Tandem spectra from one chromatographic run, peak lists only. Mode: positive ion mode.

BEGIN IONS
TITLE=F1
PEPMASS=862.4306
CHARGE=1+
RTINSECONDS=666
431.237 206
520.448 162
602.638 155
651.438 228
677.587 999
743.423 158
775.664 133
789.240 148
827.534 529
844.660 398
END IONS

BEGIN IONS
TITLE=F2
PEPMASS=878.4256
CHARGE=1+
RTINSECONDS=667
577.474 350
679.656 269
742.612 340
743.345 284
801.940 424
819.624 285
843.433 999
851.361 654
860.468 685
861.452 901
END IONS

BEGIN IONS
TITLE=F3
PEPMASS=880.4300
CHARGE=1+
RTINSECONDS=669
695.566 136
793.571 999
821.483 132
824.496 146
836.452 132
844.494 132
845.489 391
849.755 147
862.327 439
863.419 665
END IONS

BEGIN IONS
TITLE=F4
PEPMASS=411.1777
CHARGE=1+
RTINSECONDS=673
111.006 107
132.981 999
215.029 48
243.074 331
261.079 419
277.065 110
375.250 54
392.326 85
393.221 240
411.173 46
END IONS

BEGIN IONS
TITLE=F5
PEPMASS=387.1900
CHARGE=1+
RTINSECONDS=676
94.909 50
121.026 46
165.104 58
171.115 54
175.014 116
231.080 83
275.067 75
288.340 54
331.128 999
END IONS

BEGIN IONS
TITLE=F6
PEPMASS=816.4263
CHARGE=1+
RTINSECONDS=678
605.564 102
617.552 31
629.560 61
630.580 70
631.590 999
632.793 17
781.495 35
794.853 19
798.384 51
799.376 55
END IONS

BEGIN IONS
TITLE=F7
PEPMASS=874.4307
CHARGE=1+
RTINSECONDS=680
559.323 261
614.546 359
689.550 861
740.354 281
741.376 999
773.524 336
787.428 301
839.385 313
856.423 548
857.304 942
END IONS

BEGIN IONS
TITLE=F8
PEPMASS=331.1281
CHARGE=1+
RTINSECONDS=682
83.061 72
174.956 558
180.974 60
226.993 75
231.023 388
275.048 999
285.140 41
303.156 46
312.202 42
313.144 258
END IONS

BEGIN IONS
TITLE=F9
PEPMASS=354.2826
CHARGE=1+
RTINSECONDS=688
103.058 999
119.000 11
175.049 821
337.133 491
END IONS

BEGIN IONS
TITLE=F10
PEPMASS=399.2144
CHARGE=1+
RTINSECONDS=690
119.026 999
128.977 85
132.997 50
261.058 211
263.083 136
279.068 345
299.118 114
329.115 50
363.167 43
381.190 264
END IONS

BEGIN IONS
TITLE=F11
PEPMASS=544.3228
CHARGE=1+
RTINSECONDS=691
352.062 136
403.216 296
457.199 100
508.396 116
509.361 280
514.308 222
526.243 847
527.257 999
533.101 154
535.553 156
END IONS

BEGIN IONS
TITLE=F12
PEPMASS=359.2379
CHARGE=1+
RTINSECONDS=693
285.105 81
299.211 82
303.093 187
313.169 132
321.132 81
323.203 144
327.103 73
331.139 86
341.154 999
342.137 139
END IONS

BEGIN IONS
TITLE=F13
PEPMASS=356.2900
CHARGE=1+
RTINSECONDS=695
103.066 999
104.056 484
105.051 334
175.079 479
176.092 502
177.088 528
267.024 21
267.976 41
338.315 266
339.216 844
END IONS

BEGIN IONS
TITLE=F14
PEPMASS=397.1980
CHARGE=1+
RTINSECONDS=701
119.050 999
133.013 183
229.054 41
247.078 137
263.069 158
271.097 56
277.061 51
283.099 24
361.197 29
379.204 144
END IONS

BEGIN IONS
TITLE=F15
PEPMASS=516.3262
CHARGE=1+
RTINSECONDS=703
373.146 155
400.210 39
443.223 360
457.213 37
460.275 42
470.217 36
481.244 54
498.322 144
499.277 999
507.504 77
END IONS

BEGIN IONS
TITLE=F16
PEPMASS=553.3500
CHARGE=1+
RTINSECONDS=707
265.119 673
266.115 767
311.129 93
312.124 122
453.224 23
483.267 30
523.270 41
535.297 162
536.285 999
537.054 23
END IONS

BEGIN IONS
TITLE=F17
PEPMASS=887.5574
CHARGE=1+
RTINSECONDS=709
264.913 31
282.952 894
605.527 428
627.513 999
628.526 36
645.531 70
702.575 25
852.558 27
869.377 71
870.252 62
END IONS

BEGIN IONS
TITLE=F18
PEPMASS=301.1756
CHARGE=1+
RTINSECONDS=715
231.084 57
241.180 65
245.092 165
255.134 272
265.159 95
269.018 75
273.225 136
282.283 54
283.139 999
284.165 58
END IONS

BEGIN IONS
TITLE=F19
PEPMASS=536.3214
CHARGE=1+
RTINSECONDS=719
280.970 186
480.246 89
500.378 49
501.243 554
503.064 294
518.279 282
519.118 999
520.079 85
520.919 81
527.565 69
END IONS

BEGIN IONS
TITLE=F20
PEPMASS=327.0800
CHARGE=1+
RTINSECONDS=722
223.029 376
253.114 381
257.079 169
271.074 417
281.094 876
283.104 178
291.169 440
299.141 133
308.136 167
309.132 999
END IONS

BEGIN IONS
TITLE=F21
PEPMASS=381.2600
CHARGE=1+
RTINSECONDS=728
185.048 595
279.141 137
280.117 233
321.180 135
325.112 131
335.202 205
345.184 165
349.188 129
363.182 999
364.161 197
END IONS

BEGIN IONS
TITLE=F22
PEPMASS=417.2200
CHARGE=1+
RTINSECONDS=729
119.050 999
120.037 677
121.046 172
126.977 73
279.065 77
288.232 68
296.054 181
297.076 263
399.197 262
400.196 83
END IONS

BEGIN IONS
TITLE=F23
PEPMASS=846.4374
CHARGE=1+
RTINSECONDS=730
562.254 73
564.404 109
660.815 72
661.628 999
731.757 93
793.375 84
811.497 253
827.726 108
828.581 314
829.380 203
END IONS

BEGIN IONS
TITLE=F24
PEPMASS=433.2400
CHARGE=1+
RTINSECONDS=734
119.040 999
253.119 519
283.110 679
299.116 209
320.909 164
322.909 121
363.267 122
398.224 170
415.252 634
416.205 847
END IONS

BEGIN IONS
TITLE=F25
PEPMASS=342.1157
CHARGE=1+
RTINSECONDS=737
97.028 311
98.014 488
116.004 329
133.020 999
151.034 533
248.053 260
265.091 212
266.064 277
323.170 545
324.153 715
END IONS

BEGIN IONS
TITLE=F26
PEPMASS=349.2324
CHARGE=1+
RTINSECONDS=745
221.141 21
249.090 642
261.096 31
279.091 999
303.160 10
319.174 53
321.174 58
331.180 168
END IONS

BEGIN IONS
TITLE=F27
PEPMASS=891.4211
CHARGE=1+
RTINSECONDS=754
631.583 257
706.765 335
755.661 580
831.589 314
835.386 217
847.520 267
855.657 343
856.537 735
873.554 825
874.583 999
END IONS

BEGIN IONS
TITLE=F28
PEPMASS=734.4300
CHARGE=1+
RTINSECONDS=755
184.015 999
185.016 106
221.102 221
222.082 97
249.104 120
319.182 764
320.185 523
699.415 66
716.316 129
717.304 168
END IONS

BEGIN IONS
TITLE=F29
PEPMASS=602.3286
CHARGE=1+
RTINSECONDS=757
289.181 56
337.119 205
469.199 90
487.293 44
556.183 37
567.280 600
572.424 42
584.359 170
585.301 999
593.727 49
END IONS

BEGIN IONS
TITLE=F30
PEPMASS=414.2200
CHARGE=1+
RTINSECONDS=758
118.979 20
133.048 36
247.152 50
263.103 199
279.089 122
280.101 229
342.163 20
379.063 78
396.208 462
397.188 999
END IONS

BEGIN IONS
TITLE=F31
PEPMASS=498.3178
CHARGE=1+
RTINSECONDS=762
272.032 377
273.039 394
421.129 248
422.113 999
442.166 119
452.253 112
462.183 96
463.170 131
480.249 546
481.258 414
END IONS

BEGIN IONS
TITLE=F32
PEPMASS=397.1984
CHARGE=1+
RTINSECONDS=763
119.033 999
133.014 65
159.059 122
187.088 105
247.065 256
263.097 96
271.127 46
341.128 51
351.189 65
379.165 185
END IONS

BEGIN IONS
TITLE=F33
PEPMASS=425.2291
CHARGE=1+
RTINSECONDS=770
119.035 999
133.034 122
141.031 63
161.079 108
187.033 55
215.050 170
275.136 187
291.146 182
390.350 66
408.336 186
END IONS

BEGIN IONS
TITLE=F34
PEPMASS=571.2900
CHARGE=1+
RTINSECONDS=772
135.023 557
135.999 321
285.103 664
286.097 886
287.107 570
325.148 473
326.135 948
327.148 999
328.167 460
329.166 355
END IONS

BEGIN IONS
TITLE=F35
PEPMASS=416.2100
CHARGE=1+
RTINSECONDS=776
119.021 999
120.037 622
126.970 84
132.981 53
277.067 52
278.036 77
295.052 177
296.039 267
398.161 49
399.201 43
END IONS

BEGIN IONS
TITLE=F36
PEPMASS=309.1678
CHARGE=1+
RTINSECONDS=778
133.005 107
231.085 117
241.120 97
249.059 777
253.088 294
263.167 110
267.100 856
277.158 223
281.140 167
291.166 999
END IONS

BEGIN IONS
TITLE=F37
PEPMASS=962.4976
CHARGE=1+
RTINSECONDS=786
209.094 57
493.253 945
494.066 15
737.271 34
777.487 999
778.439 13
872.383 14
943.935 21
944.950 70
945.607 305
END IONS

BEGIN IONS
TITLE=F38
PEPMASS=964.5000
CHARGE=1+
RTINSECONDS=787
493.182 309
494.252 516
495.222 325
777.471 83
778.400 402
779.436 999
918.278 65
929.476 138
946.607 188
947.500 298
END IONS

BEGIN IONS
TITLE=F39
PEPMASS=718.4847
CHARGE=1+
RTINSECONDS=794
183.977 999
184.854 26
577.494 495
655.236 23
674.551 23
682.520 21
683.469 37
700.373 76
701.400 274
709.852 21
END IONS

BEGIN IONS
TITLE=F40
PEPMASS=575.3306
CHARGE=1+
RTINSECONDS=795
299.102 999
515.424 126
529.186 136
539.286 84
540.376 118
545.191 281
555.342 86
557.260 529
558.303 386
566.566 139
END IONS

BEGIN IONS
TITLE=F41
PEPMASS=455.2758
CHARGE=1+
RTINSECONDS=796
249.059 99
343.099 64
381.189 62
385.163 60
399.199 999
409.245 62
419.260 98
437.232 266
446.173 203
446.822 102
END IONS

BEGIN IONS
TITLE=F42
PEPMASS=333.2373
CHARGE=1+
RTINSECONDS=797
233.135 934
249.169 112
263.141 631
277.124 164
287.160 108
297.183 87
303.194 194
305.155 114
314.260 123
315.204 999
END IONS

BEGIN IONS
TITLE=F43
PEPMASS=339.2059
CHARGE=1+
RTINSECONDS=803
239.089 160
265.160 54
269.098 125
277.152 108
279.126 76
283.094 999
283.725 63
295.163 261
303.217 117
321.190 333
END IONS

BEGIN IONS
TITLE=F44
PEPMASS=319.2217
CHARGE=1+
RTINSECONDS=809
151.051 11
221.119 176
237.105 24
249.112 999
263.093 52
273.161 31
291.182 121
301.147 147
END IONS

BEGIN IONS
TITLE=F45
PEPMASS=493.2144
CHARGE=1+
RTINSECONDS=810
135.035 140
183.999 206
209.066 140
325.178 202
327.250 110
430.735 313
471.828 999
475.290 557
476.203 321
477.015 165
END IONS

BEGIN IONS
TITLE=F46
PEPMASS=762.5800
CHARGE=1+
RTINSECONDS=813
184.000 999
185.013 281
186.003 127
378.228 37
577.490 639
621.523 41
719.459 25
727.372 36
744.362 51
745.412 107
END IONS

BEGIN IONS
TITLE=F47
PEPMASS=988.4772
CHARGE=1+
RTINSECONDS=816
493.223 275
519.304 201
737.407 35
803.338 182
926.674 22
927.593 101
928.612 969
970.617 82
971.593 999
972.624 19
END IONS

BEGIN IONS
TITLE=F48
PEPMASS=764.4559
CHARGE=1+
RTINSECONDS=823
156.968 216
229.061 34
271.006 467
385.032 113
499.058 57
623.503 108
687.326 40
704.466 143
729.351 999
747.460 368
END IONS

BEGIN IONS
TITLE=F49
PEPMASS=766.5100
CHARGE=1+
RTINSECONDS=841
183.996 15
291.179 17
335.184 12
625.507 115
661.447 11
705.482 44
706.479 567
707.506 15
749.466 999
750.382 20
END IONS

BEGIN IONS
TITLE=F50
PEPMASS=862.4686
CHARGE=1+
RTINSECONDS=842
663.317 34
677.552 84
701.293 27
775.526 52
826.528 24
827.519 999
828.962 22
844.581 122
845.516 116
846.193 22
END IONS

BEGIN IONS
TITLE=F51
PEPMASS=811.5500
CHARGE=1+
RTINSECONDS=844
184.015 15
291.195 19
706.490 12
749.544 19
750.571 77
751.515 588
752.215 22
793.601 366
794.521 999
795.251 41
END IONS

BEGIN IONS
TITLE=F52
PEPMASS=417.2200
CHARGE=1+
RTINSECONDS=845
119.035 999
120.019 719
121.017 196
126.975 77
279.053 84
296.066 178
297.058 274
347.223 70
399.218 231
417.225 67
END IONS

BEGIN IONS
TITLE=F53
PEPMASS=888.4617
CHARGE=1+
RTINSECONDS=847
209.004 18
419.158 92
493.228 999
494.151 14
569.319 74
703.341 427
737.288 306
777.383 701
870.608 31
871.426 112
END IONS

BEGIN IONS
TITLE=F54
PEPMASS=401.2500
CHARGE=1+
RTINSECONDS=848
199.052 84
200.049 66
201.047 79
299.165 233
300.160 509
301.154 999
END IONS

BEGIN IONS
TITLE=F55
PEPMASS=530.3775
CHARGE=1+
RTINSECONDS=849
132.065 999
389.251 565
437.173 70
459.335 148
495.307 136
500.715 176
512.305 281
513.288 364
521.489 376
522.326 68
END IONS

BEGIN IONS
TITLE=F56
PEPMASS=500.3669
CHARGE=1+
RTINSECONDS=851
359.207 999
399.197 26
482.247 160
483.279 168
END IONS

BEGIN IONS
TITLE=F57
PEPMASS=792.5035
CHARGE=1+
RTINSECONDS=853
184.020 62
605.583 13
606.613 15
607.585 105
651.562 193
705.473 26
733.596 13
749.497 999
750.114 37
774.478 15
END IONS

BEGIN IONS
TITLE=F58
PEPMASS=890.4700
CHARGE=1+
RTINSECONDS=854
493.212 353
494.322 900
495.221 558
705.436 630
739.422 226
778.475 223
779.410 999
855.429 334
872.474 335
873.537 464
END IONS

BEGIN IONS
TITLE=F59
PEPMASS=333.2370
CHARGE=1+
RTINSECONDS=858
233.060 115
249.155 49
263.109 999
277.094 70
287.162 67
297.196 49
303.175 143
305.191 42
314.235 94
315.164 493
END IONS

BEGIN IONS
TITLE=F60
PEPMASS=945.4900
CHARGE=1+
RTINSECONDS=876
475.269 228
493.231 999
494.231 983
742.392 532
760.469 639
778.453 635
910.534 561
927.457 190
928.418 401
929.082 423
END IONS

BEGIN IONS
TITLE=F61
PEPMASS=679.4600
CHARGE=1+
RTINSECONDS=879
291.194 11
536.322 10
617.467 12
618.505 42
619.448 292
620.200 13
661.554 302
662.440 999
663.150 42
END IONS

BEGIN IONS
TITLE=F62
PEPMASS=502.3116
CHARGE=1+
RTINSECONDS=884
361.253 364
415.238 68
431.121 47
446.195 33
467.318 56
472.426 32
484.279 171
485.328 999
493.694 256
494.417 43
END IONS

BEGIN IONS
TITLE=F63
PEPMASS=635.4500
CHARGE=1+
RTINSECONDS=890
291.175 10
335.226 11
491.279 12
492.295 11
573.416 13
574.434 35
575.421 215
617.477 449
618.384 999
619.024 52
END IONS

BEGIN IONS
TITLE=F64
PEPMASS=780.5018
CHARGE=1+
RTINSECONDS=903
235.039 133
247.149 33
279.061 54
291.178 146
335.287 75
637.316 55
719.574 52
720.484 572
762.609 40
763.484 999
END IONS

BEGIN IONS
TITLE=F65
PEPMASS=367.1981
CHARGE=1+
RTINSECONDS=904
285.097 10
293.155 11
297.073 999
297.728 56
311.148 41
331.207 599
339.164 57
348.258 34
349.221 119
350.226 18
END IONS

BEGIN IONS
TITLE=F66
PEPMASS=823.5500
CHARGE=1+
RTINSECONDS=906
235.032 145
247.139 47
279.083 55
291.193 165
317.265 37
335.207 82
681.421 42
763.508 999
806.509 587
807.524 331
END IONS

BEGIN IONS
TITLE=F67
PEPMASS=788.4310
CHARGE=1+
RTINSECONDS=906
184.003 204
375.156 21
393.194 36
419.204 81
603.532 121
619.334 34
659.365 26
677.363 352
753.365 999
753.976 41
END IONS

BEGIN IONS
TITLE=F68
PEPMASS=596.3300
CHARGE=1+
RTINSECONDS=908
184.015 999
184.885 17
578.151 11
579.196 20
END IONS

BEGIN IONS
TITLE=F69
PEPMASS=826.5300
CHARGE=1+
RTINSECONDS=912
235.058 270
236.036 117
279.081 100
291.184 252
292.185 218
335.214 113
336.215 137
627.532 240
808.516 999
809.536 759
END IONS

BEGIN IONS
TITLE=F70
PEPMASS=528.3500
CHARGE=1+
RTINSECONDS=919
385.295 77
386.292 205
387.279 326
485.335 999
485.974 33
509.303 23
510.305 54
END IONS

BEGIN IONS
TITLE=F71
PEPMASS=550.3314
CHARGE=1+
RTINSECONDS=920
265.133 152
506.238 90
507.230 683
532.252 125
533.297 999
541.532 998
END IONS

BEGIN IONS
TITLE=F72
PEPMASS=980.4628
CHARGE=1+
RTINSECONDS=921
226.997 67
493.250 527
511.291 129
737.332 55
777.395 408
795.365 286
945.651 34
962.589 85
963.617 70
980.454 999
END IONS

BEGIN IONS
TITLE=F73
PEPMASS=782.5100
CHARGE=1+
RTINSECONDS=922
235.068 367
236.063 158
279.072 155
291.205 330
292.181 304
335.219 166
336.219 189
723.518 421
764.479 995
765.491 999
END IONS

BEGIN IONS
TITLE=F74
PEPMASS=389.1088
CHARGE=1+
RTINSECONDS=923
297.158 163
315.146 241
333.119 477
343.197 149
351.246 315
352.179 193
353.190 542
370.246 171
371.191 999
372.209 157
END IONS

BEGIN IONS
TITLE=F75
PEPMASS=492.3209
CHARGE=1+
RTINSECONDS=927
363.230 28
419.204 27
421.294 66
422.271 47
436.204 94
456.281 39
474.288 151
475.266 999
475.897 55
483.676 81
END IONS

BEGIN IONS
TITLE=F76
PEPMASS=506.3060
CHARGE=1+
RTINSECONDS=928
265.131 28
325.032 9
407.175 30
408.250 13
469.313 7
471.309 6
487.336 7
488.404 40
489.320 335
506.306 999
END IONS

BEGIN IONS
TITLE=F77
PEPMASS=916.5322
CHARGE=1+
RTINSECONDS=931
238.954 120
247.113 131
283.004 531
291.151 541
317.189 79
327.013 194
335.180 258
371.127 73
773.334 114
899.478 999
END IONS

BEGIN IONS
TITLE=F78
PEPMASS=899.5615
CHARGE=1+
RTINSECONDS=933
296.156 212
484.332 280
528.383 410
572.422 401
616.442 274
660.488 445
748.525 999
764.545 218
765.482 227
808.558 612
END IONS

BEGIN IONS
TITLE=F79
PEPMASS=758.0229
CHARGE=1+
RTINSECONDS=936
183.981 600
339.951 999
503.162 28
698.730 52
721.461 32
723.410 29
730.455 32
739.512 99
740.728 262
741.511 77
END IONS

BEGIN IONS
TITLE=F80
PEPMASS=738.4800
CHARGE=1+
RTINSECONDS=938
235.084 152
236.100 88
291.216 157
292.219 164
293.210 91
335.248 73
336.260 84
595.352 80
720.551 115
721.507 999
END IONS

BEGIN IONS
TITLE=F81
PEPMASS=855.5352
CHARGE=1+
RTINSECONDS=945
296.153 250
471.302 241
484.347 386
528.387 463
572.401 350
616.436 386
704.487 999
721.443 242
748.509 234
764.516 546
END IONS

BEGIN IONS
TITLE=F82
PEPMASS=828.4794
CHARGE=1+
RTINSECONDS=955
194.960 109
239.004 100
247.126 126
283.029 519
291.173 605
317.190 83
327.018 192
335.187 332
685.281 184
811.408 999
END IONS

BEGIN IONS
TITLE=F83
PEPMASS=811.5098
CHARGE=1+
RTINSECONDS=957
296.145 404
340.166 296
440.304 286
484.319 621
515.332 277
528.356 470
572.387 503
660.453 999
677.385 276
720.475 619
END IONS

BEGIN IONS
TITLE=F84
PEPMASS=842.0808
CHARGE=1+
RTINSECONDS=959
339.949 289
422.003 12
439.976 18
468.015 999
486.080 36
656.605 13
731.323 17
824.198 31
825.040 403
END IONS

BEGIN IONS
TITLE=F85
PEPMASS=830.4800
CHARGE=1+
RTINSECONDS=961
247.119 165
283.013 241
285.023 440
291.186 623
292.176 216
329.042 143
335.205 356
687.370 166
812.448 696
813.466 999
END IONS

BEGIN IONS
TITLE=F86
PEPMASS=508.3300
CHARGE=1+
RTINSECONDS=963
124.954 11
183.996 941
313.207 12
410.238 19
411.203 12
421.228 126
490.314 999
491.288 131
END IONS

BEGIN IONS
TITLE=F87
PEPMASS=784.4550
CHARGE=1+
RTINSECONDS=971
194.973 111
239.005 132
247.161 179
283.029 678
291.172 770
327.037 239
335.200 384
371.083 103
641.283 300
767.395 999
END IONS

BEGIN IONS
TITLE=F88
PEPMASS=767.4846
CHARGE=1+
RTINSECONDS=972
296.158 475
340.196 357
440.314 492
471.281 392
484.354 417
515.300 263
528.367 553
616.446 999
676.443 537
750.468 264
END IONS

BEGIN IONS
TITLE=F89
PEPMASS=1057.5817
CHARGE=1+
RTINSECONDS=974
387.237 559
388.281 38
389.214 131
510.385 20
528.282 999
529.342 64
530.287 348
END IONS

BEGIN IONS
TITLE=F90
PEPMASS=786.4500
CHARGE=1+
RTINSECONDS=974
184.006 415
247.161 155
283.033 130
285.008 489
291.162 597
329.093 155
335.212 333
643.301 239
768.646 328
769.438 999
END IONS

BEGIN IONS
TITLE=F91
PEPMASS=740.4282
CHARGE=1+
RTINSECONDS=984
150.931 122
194.968 118
238.974 123
247.130 166
283.017 588
291.170 734
327.027 211
335.178 390
597.224 385
723.334 999
END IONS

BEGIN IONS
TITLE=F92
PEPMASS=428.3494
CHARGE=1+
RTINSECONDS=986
242.987 148
299.016 924
318.863 77
341.041 128
354.311 273
355.172 999
382.283 192
397.207 116
410.286 315
411.237 443
END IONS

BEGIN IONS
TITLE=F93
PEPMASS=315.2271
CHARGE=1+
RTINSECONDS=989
117.046 999
133.034 313
165.049 322
177.065 107
187.112 166
193.067 149
209.071 547
245.129 338
297.189 392
315.227 213
END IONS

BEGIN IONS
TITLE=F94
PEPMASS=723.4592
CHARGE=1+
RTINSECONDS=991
296.155 554
340.184 420
427.302 271
440.292 416
471.328 360
484.340 534
515.296 394
572.393 999
632.433 461
706.448 284
END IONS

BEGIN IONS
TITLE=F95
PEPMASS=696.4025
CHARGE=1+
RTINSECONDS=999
150.931 256
194.979 124
239.005 96
247.165 126
283.033 502
291.177 618
327.039 175
335.204 302
553.204 579
679.347 999
END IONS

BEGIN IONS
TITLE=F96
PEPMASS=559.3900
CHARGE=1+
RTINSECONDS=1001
416.289 51
417.240 55
418.278 145
499.349 152
541.506 38
542.372 999
543.380 20
END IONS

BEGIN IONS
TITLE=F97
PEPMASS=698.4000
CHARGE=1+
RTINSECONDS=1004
152.925 258
196.938 74
240.956 81
247.124 118
285.008 415
291.162 505
329.043 173
335.170 297
555.193 497
681.304 999
END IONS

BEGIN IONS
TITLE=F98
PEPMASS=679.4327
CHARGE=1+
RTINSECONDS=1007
296.178 602
340.217 333
427.314 311
440.327 564
471.338 386
515.330 401
528.394 999
588.433 394
616.434 262
662.460 376
END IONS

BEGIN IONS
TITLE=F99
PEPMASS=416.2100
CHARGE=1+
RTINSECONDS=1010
119.035 999
120.026 615
126.947 83
132.993 60
278.026 71
280.078 42
295.062 173
296.070 280
398.213 100
399.209 115
END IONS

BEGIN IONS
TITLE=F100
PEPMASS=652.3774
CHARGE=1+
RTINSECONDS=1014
150.902 345
209.007 148
259.086 165
283.008 461
291.137 485
326.986 190
335.180 326
509.178 999
634.481 154
635.331 814
END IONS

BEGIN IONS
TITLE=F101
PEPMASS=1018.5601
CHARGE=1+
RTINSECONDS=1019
493.353 467
549.273 911
777.532 781
833.622 835
933.658 416
952.734 211
958.661 178
983.473 213
1000.332 999
1001.549 911
END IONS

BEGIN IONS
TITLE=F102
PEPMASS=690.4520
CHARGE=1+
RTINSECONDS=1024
183.998 353
505.370 155
549.519 148
587.414 274
617.387 162
634.432 108
655.446 182
660.527 108
672.294 999
673.316 449
END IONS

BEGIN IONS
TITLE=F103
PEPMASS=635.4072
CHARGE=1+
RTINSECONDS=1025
296.175 492
340.209 441
427.300 311
441.310 375
471.322 722
484.345 999
544.391 352
559.357 328
617.416 463
618.414 829
END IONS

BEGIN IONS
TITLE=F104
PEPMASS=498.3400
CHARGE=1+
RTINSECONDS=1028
184.027 624
185.017 320
186.025 219
428.299 65
441.199 63
442.200 131
455.289 55
480.338 999
481.446 65
498.334 155
END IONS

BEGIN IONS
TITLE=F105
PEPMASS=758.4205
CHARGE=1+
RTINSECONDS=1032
183.969 193
289.166 29
339.971 93
493.216 706
529.414 21
573.339 87
617.601 39
643.299 21
741.248 999
742.006 37
END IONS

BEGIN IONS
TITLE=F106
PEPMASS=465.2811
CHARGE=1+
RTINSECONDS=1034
237.114 47
353.191 138
363.187 51
391.256 102
409.235 85
419.267 69
429.305 52
437.227 999
437.830 51
447.278 287
END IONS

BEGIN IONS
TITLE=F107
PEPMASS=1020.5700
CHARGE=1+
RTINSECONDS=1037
493.351 289
494.349 394
495.253 225
550.384 375
551.322 290
778.410 555
779.419 999
834.356 362
835.478 884
1003.616 444
END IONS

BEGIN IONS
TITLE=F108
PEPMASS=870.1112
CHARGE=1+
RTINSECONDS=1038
339.950 155
468.074 12
496.031 999
514.038 73
853.090 172
END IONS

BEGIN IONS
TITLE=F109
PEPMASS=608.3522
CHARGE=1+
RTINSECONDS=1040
150.968 206
165.040 96
209.065 84
283.046 277
291.185 255
327.045 69
335.215 113
465.169 999
552.339 97
591.351 427
END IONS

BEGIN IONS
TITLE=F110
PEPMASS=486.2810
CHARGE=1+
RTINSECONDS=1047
298.141 44
315.142 44
333.211 152
337.203 260
338.204 999
353.189 79
354.209 113
415.305 536
416.314 209
441.320 105
END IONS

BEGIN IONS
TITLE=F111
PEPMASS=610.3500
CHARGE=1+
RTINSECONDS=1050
152.972 225
165.033 89
209.047 84
253.086 64
285.055 281
291.205 264
335.214 119
466.223 123
467.177 999
593.336 511
END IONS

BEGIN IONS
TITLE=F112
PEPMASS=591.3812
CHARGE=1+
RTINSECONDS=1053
239.101 185
296.157 505
383.259 189
427.270 512
440.300 999
457.257 173
485.340 270
515.302 490
528.329 240
574.375 391
END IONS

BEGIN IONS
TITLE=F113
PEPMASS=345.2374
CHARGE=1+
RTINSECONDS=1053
233.033 57
245.104 999
289.143 210
299.119 35
309.230 34
313.174 272
315.154 162
317.276 43
327.198 514
328.175 35
END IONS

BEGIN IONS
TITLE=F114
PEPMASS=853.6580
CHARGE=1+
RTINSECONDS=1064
285.069 118
325.127 114
522.375 994
524.338 116
569.294 999
570.288 156
609.312 820
610.335 145
793.544 525
836.561 287
END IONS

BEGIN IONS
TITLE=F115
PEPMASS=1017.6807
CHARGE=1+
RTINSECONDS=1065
478.320 163
496.341 918
504.334 86
510.357 68
522.350 999
536.406 65
625.443 416
679.411 61
958.645 24
999.561 17
END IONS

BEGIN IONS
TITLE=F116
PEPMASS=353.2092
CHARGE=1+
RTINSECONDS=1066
227.056 139
241.013 124
269.086 140
283.112 214
297.085 999
315.182 410
317.198 108
325.185 132
335.198 848
336.264 522
END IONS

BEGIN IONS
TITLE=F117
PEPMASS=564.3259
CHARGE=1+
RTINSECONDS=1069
150.917 126
165.027 35
209.042 79
238.990 28
283.026 95
291.172 53
327.043 33
335.191 48
421.100 999
547.279 245
END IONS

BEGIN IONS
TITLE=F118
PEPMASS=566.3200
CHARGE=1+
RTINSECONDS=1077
153.005 120
165.046 32
209.078 77
285.061 99
291.208 49
329.135 28
335.240 49
422.190 76
423.162 999
549.307 259
END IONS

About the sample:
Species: Homo sapiens
MS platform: LTQ Orbitrap Velos
Preparation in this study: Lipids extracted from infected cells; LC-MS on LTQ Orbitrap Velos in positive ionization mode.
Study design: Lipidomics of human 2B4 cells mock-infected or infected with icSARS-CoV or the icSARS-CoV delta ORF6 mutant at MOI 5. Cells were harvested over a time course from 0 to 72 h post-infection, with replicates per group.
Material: cells
Strain: 2B4
Time: 60 h post-infection
Method: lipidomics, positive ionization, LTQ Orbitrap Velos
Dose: MOI 5
Treatment: icSARS-CoV infection
Study: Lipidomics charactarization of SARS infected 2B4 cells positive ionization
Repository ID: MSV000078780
